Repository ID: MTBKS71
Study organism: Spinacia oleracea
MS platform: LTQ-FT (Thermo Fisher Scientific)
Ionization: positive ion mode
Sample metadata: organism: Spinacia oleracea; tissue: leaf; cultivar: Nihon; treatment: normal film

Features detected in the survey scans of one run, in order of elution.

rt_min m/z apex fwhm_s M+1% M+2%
25.97 1145.402 6.1e4 14 57 20
25.97 268.565 5.3e4 11 20 -
25.97 536.619 4.7e4 7 - -
25.97 691.085 3.9e4 18 - -
25.97 614.294 3.7e4 15 - -
25.97 789.805 3.2e4 17 - -
25.97 552.870 3.1e4 10 - -
26.09 572.265 7.5e4 7 28 -
26.12 677.283 9.9e4 8 38 -
26.20 595.131 3.6e4 8 24 -
26.25 762.349 4.4e4 7 29 -
26.49 1397.625 6.9e4 7 74 33
26.55 235.181 1.4e5 11 - -
26.55 765.299 8.5e4 9 45 10
26.61 1265.583 5.9e4 7 63 26
26.70 1119.729 3.4e4 141 - -
26.73 609.146 5.1e4 9 40 -
26.73 1123.682 3.0e4 53 - -
26.98 1265.583 4.9e5 8 70 24
26.98 1282.611 7.2e4 10 54 26
26.98 1266.086 6.0e4 8 51 -
26.98 1119.526 3.8e4 8 56 22
26.98 1103.531 3.3e4 8 43 17
27.04 609.146 4.1e4 8 31 -
27.11 235.181 1.6e5 58 - -
27.14 1133.542 2.2e5 7 66 24
27.14 679.370 5.0e4 7 36 -
27.14 1150.567 4.9e4 7 38 25
27.14 825.429 4.2e4 7 37 -
27.32 1367.616 5.0e4 9 58 21
27.44 932.353 6.7e4 16 - -
27.46 1235.574 5.3e4 9 73 -
27.50 932.497 8.8e4 16 - -
27.50 932.641 8.3e4 14 - -
27.50 932.784 7.3e4 14 - -
27.50 932.927 5.1e4 14 - -
27.50 932.210 4.9e4 16 52 -
27.50 1087.577 3.7e4 16 117 -
27.50 1087.410 3.0e4 14 168 -
27.52 933.068 3.1e4 14 - -
27.64 260.546 1.1e5 12 - -
27.64 173.700 5.8e4 5 - -
27.66 521.093 2.8e6 10 19 2
27.66 1041.182 4.7e5 10 48 18
27.66 260.548 1.1e5 7 - -
27.72 173.700 4.3e4 8 - -
27.86 235.181 1.2e5 8 - -
27.91 1235.573 1.9e5 9 60 23
28.12 1103.530 7.5e4 9 58 21
28.12 679.370 3.1e4 9 44 -
28.47 505.098 3.4e5 8 22 3
28.49 235.181 1.2e5 13 - -
28.52 1039.203 3.2e4 8 59 23
28.57 535.108 1.6e6 8 22 3
28.57 1069.211 2.5e5 8 50 20
28.57 267.554 5.5e4 7 - -
28.57 178.372 3.1e4 7 19 -
28.60 535.097 5.1e4 12 23 -
28.60 1143.386 3.3e4 10 58 23
28.60 823.377 3.2e4 22 - -
28.66 593.115 3.2e4 8 23 -
28.94 344.150 4.5e4 9 19 -
29.00 969.151 7.8e4 18 - -
29.00 968.949 3.2e4 16 - -
29.03 600.296 1.8e5 7 26 -
29.03 969.552 1.1e5 16 7 -
29.03 969.952 4.5e4 19 - -
29.03 1409.627 3.4e4 7 61 -
29.06 969.752 8.3e4 16 - -
29.09 807.960 2.9e5 16 75 -
29.09 807.793 2.3e5 16 146 -
29.09 969.351 9.7e4 16 15 -
29.09 807.626 7.3e4 16 - -
29.09 811.920 3.8e4 665 - -
29.12 810.416 3.4e5 620 77 -
29.15 235.181 1.6e5 88 17 -
29.15 1013.373 4.6e4 18 - -
29.21 844.310 1.5e5 19 80 -
29.21 844.143 9.8e4 19 160 -
29.23 1012.972 6.1e4 16 24 -
29.23 1013.172 5.8e4 19 - -
29.23 843.976 3.8e4 18 - -
29.23 1012.770 3.8e4 21 56 -
29.26 1013.572 3.7e4 16 - -
29.53 811.419 1.1e5 709 - -
29.91 669.146 1.1e5 9 36 -
30.09 1044.967 4.1e4 15 25 -
30.12 1045.168 4.3e4 15 14 -
30.12 1045.368 3.1e4 14 - -
30.21 699.157 4.2e5 10 34 8
30.50 347.076 3.2e4 11 17 -
30.74 235.181 1.5e5 11 - -
30.82 235.181 1.3e5 7 - -
30.85 683.162 3.6e4 9 34 -
31.15 235.181 1.3e5 16 18 -
31.21 713.172 1.6e5 9 35 10
31.27 793.388 4.1e4 9 36 -
31.29 992.957 2.0e5 17 16 -
31.29 993.158 1.9e5 15 - -
31.29 992.757 1.5e5 15 40 -
31.29 992.556 6.3e4 14 - -
31.32 993.358 1.5e5 17 4 -
31.32 993.559 8.5e4 17 - -
31.32 1240.946 3.3e4 17 31 -
31.35 235.181 1.6e5 106 - -
31.56 683.162 5.8e4 9 36 9
31.71 540.948 5.0e4 273 - -
32.13 610.285 1.3e5 1214 - -
32.13 1003.824 8.5e4 19 - -
32.16 1004.075 1.8e5 17 90 -
32.16 803.662 5.6e4 15 - -
32.19 803.862 3.8e4 19 - -
32.22 1004.325 2.3e5 17 9 -
32.22 1004.827 1.1e5 17 - -
32.25 803.461 4.6e4 17 - -
32.44 667.131 4.8e4 9 30 -
32.68 522.356 4.5e4 59 - -
32.79 697.141 1.7e5 10 38 10
33.06 649.344 2.3e5 9 36 7
33.06 666.371 9.6e4 9 36 7
33.09 316.285 5.8e4 9 26 -
33.09 631.334 5.6e4 9 27 -
33.12 235.181 1.5e5 92 - -
33.60 235.181 1.4e5 9 17 1
33.69 649.344 3.6e5 9 35 6
33.69 666.371 1.1e5 9 35 7
33.84 235.181 1.3e5 15 20 -
33.87 711.157 3.8e4 11 53 -
34.23 681.146 6.4e4 9 39 -
34.23 361.092 3.8e4 11 21 -
34.29 235.181 1.2e5 9 19 -
34.35 1276.925 4.9e4 11 40 -
34.38 1277.425 3.5e4 13 19 -
34.71 839.429 8.0e4 9 35 10
34.74 825.392 4.9e4 29 49 12
34.84 235.181 1.5e5 35 - -
34.96 1237.691 3.2e4 13 203 -
35.80 395.243 3.6e4 9 17 -
36.05 1092.320 1.4e5 12 67 -
36.05 1092.070 1.1e5 12 113 -
36.05 1091.818 5.2e4 12 - -
36.09 235.181 1.4e5 8 - -
36.09 1455.423 3.9e4 14 233 -
36.31 677.375 1.6e6 12 31 6
36.31 694.402 2.9e5 12 34 9
36.31 659.366 2.3e5 12 34 8
36.31 235.181 1.4e5 16 - -
36.31 1353.747 9.6e4 8 76 35
36.31 515.322 9.5e4 12 29 -
36.31 497.312 8.7e4 12 28 -
36.31 338.687 5.2e4 8 27 -
36.31 1370.774 4.5e4 8 70 24
36.31 353.269 4.3e4 12 22 -
36.31 379.039 4.0e4 1689 - -
36.31 1285.653 3.6e4 12 73 33
36.31 225.796 3.2e4 8 - -
36.38 809.397 1.3e5 30 - -
36.45 235.181 1.6e5 34 13 1
36.45 1232.361 9.7e4 13 258 -
36.49 823.377 1.2e5 29 43 13
36.62 762.212 3.4e4 13 45 -
36.65 764.209 3.9e4 11 41 30
36.89 487.291 5.0e4 9 25 -
36.89 469.280 5.0e4 11 28 -
36.89 504.318 3.2e4 9 - -
36.92 338.686 3.1e4 9 54 -
36.96 694.402 3.9e5 13 34 8
36.96 254.089 1.0e5 6 - -
36.96 699.358 3.2e4 16 41 -
36.99 677.375 1.9e6 13 36 7
36.99 1353.747 2.6e5 9 76 32
36.99 515.322 2.2e5 13 32 4
36.99 353.269 6.6e4 13 25 -
36.99 691.052 3.7e4 24 - -
36.99 614.271 3.6e4 24 - -
36.99 789.768 3.3e4 23 - -
36.99 736.413 3.0e4 13 33 -
37.02 659.365 1.2e5 13 43 5
37.02 677.356 8.0e4 13 35 7
37.02 1370.773 7.4e4 13 63 33
37.02 1285.651 5.1e4 13 90 33
37.02 253.082 5.0e4 9 - -
37.02 552.842 3.1e4 23 - -
37.04 253.086 2.2e6 11 15 1
37.04 505.165 1.7e5 9 39 -
37.04 929.456 9.4e4 7 41 -
37.04 126.543 6.3e4 11 - -
37.04 614.263 3.5e4 7 - -
37.04 691.043 3.3e4 9 - -
37.07 614.282 3.8e4 12 - -
37.07 691.067 3.7e4 10 - -
37.07 789.788 3.3e4 7 - -
37.10 552.852 3.2e4 19 - -
37.38 599.411 4.8e4 14 48 -
37.41 476.278 1.6e5 9 25 2
37.44 962.563 3.1e4 9 56 -
37.47 487.291 1.8e5 10 25 2
37.47 504.318 7.7e4 10 34 -
37.50 235.181 1.5e5 12 - -
37.58 364.321 2.2e5 8 22 -
